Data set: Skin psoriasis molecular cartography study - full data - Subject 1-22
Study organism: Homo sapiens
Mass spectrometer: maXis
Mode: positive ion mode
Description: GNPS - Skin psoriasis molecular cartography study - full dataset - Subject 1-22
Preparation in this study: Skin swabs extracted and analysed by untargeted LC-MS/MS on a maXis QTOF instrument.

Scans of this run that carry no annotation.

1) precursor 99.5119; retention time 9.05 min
M/Z & intensity [%] \\
99.514 & 100 \\
80.947 & 94 \\
81.392 & 9 \\

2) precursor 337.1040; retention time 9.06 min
M/Z & intensity [%] \\
337.108 & 100 \\
109.105 & 44 \\
284.809 & 36 \\
104.991 & 34 \\
182.219 & 33 \\
302.809 & 30 \\
302.169 & 29 \\
260.174 & 13 \\
317.913 & 4 \\

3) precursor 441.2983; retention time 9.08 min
M/Z & intensity [%] \\
441.303 & 100 \\
113.952 & 17 \\
439.399 & 15 \\
315.161 & 14 \\
375.816 & 14 \\
90.976 & 13 \\
148.009 & 12 \\
232.064 & 12 \\
337.853 & 11 \\
177.082 & 11 \\

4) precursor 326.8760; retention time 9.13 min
M/Z & intensity [%] \\
90.977 & 100 \\
261.895 & 49 \\
279.903 & 46 \\
210.884 & 45 \\
281.913 & 44 \\
203.051 & 41 \\
174.861 & 39 \\
254.869 & 38 \\
243.890 & 37 \\
158.969 & 36 \\

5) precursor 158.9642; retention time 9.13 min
M/Z & intensity [%] \\
90.977 & 100 \\
77.983 & 36 \\
140.975 & 33 \\

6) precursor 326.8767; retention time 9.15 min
M/Z & intensity [%] \\
158.964 & 100 \\
90.979 & 68 \\
279.904 & 49 \\
243.888 & 37 \\
111.049 & 34 \\
313.694 & 32 \\
294.696 & 30 \\
263.888 & 28 \\
302.919 & 27 \\
100.132 & 26 \\

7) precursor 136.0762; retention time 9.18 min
M/Z & intensity [%] \\
117.959 & 100 \\
118.959 & 81 \\
94.056 & 17 \\

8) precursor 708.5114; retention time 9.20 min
M/Z & intensity [%] \\
708.510 & 100 \\
495.260 & 92 \\
190.902 & 88 \\
663.445 & 74 \\
607.401 & 70 \\
443.890 & 57 \\
521.768 & 54 \\
305.666 & 53 \\
392.267 & 51 \\
337.108 & 49 \\

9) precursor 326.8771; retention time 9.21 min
M/Z & intensity [%] \\
90.976 & 100 \\
279.901 & 84 \\
158.988 & 57 \\
215.902 & 54 \\
212.881 & 52 \\
286.916 & 47 \\
158.968 & 46 \\
261.894 & 46 \\
261.906 & 46 \\
254.932 & 45 \\

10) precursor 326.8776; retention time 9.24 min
M/Z & intensity [%] \\
158.964 & 100 \\
233.896 & 79 \\
90.976 & 62 \\
262.897 & 51 \\
217.881 & 48 \\
279.898 & 40 \\
217.778 & 39 \\
192.876 & 36 \\
141.935 & 34 \\
213.882 & 33 \\

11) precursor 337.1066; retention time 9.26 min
M/Z & intensity [%] \\
337.105 & 100 \\
127.148 & 36 \\
138.905 & 36 \\
123.044 & 36 \\
310.901 & 36 \\
159.048 & 35 \\
244.854 & 35 \\
212.202 & 33 \\
237.145 & 12 \\

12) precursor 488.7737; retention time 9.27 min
M/Z & intensity [%] \\
270.814 & 100 \\
336.801 & 93 \\
360.438 & 84 \\
132.995 & 78 \\
453.803 & 78 \\
176.973 & 75 \\
471.803 & 73 \\
233.805 & 72 \\
184.889 & 71 \\
486.348 & 66 \\

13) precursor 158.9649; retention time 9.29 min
M/Z & intensity [%] \\
90.979 & 100 \\
91.983 & 61 \\
115.964 & 19 \\

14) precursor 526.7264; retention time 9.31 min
M/Z & intensity [%] \\
190.902 & 100 \\
523.595 & 85 \\
184.887 & 80 \\
195.130 & 62 \\
125.028 & 52 \\
410.781 & 45 \\
303.972 & 44 \\
352.799 & 43 \\
304.985 & 42 \\
460.707 & 42 \\

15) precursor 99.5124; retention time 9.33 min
M/Z & intensity [%] \\
99.513 & 100 \\
99.096 & 51 \\

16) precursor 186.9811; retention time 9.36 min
M/Z & intensity [%] \\
163.964 & 100 \\
116.953 & 79 \\
118.973 & 50 \\
161.978 & 50 \\
181.975 & 46 \\
146.081 & 40 \\
90.888 & 39 \\
141.098 & 39 \\
117.958 & 32 \\
134.958 & 30 \\

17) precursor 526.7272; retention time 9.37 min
M/Z & intensity [%] \\
190.904 & 100 \\
89.061 & 64 \\
303.833 & 56 \\
488.710 & 53 \\
226.181 & 52 \\
180.869 & 47 \\
463.240 & 47 \\
184.883 & 45 \\
417.208 & 45 \\
80.944 & 43 \\

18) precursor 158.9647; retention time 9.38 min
M/Z & intensity [%] \\
90.976 & 100 \\
108.988 & 34 \\
137.965 & 25 \\
114.009 & 9 \\

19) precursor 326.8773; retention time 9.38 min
M/Z & intensity [%] \\
90.977 & 100 \\
158.969 & 56 \\
245.874 & 44 \\
325.273 & 43 \\
262.893 & 42 \\
209.921 & 42 \\
279.907 & 41 \\
264.886 & 40 \\
98.959 & 37 \\
115.962 & 36 \\

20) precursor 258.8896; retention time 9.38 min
M/Z & intensity [%] \\
90.975 & 100 \\
87.974 & 51 \\
215.887 & 51 \\
82.945 & 50 \\
208.915 & 41 \\
201.106 & 37 \\
155.966 & 36 \\
167.074 & 34 \\
246.918 & 33 \\
257.130 & 30 \\

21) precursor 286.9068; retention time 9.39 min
M/Z & intensity [%] \\
242.846 & 100 \\
176.968 & 50 \\
281.904 & 50 \\
282.910 & 48 \\
283.900 & 48 \\
264.902 & 46 \\
218.853 & 45 \\
218.911 & 42 \\
116.968 & 40 \\
235.892 & 34 \\

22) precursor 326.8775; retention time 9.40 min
M/Z & intensity [%] \\
158.965 & 100 \\
90.976 & 73 \\
281.901 & 60 \\
286.913 & 39 \\
224.903 & 34 \\
279.913 & 32 \\
261.918 & 31 \\
263.897 & 30 \\
235.895 & 29 \\
262.900 & 28 \\

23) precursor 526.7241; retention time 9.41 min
M/Z & intensity [%] \\
190.902 & 100 \\
523.594 & 63 \\
208.914 & 51 \\
184.898 & 47 \\
132.984 & 40 \\
283.174 & 40 \\
182.912 & 39 \\
351.809 & 39 \\
369.790 & 37 \\
185.893 & 37 \\

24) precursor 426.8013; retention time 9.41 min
M/Z & intensity [%] \\
425.290 & 100 \\
184.888 & 52 \\
424.295 & 46 \\
226.944 & 44 \\
188.028 & 43 \\
90.973 & 42 \\
190.907 & 41 \\
284.812 & 41 \\
400.241 & 40 \\
358.956 & 39 \\

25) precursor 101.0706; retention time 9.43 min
M/Z & intensity [%] \\
101.074 & 100 \\

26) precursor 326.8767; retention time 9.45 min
M/Z & intensity [%] \\
90.979 & 100 \\
158.962 & 76 \\
261.889 & 76 \\
231.894 & 53 \\
120.989 & 49 \\
296.173 & 43 \\
125.032 & 42 \\
265.890 & 42 \\
215.905 & 37 \\
325.332 & 34 \\

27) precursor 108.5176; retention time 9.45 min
M/Z & intensity [%] \\
98.015 & 100 \\

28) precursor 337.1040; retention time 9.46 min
M/Z & intensity [%] \\
337.107 & 100 \\
190.905 & 61 \\
226.926 & 54 \\
270.981 & 45 \\
335.220 & 42 \\
221.163 & 40 \\
302.795 & 39 \\
294.915 & 36 \\
188.910 & 35 \\
167.915 & 34 \\

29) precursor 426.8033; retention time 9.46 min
M/Z & intensity [%] \\
90.977 & 100 \\
425.287 & 68 \\
143.962 & 67 \\
310.860 & 59 \\
186.891 & 58 \\
424.357 & 51 \\
185.887 & 50 \\
280.897 & 42 \\
369.786 & 40 \\
242.849 & 39 \\

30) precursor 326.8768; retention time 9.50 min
M/Z & intensity [%] \\
158.963 & 100 \\
90.975 & 50 \\
325.170 & 28 \\
87.975 & 27 \\
203.071 & 27 \\
278.855 & 27 \\
279.919 & 25 \\
281.904 & 25 \\
211.887 & 24 \\
262.891 & 24 \\
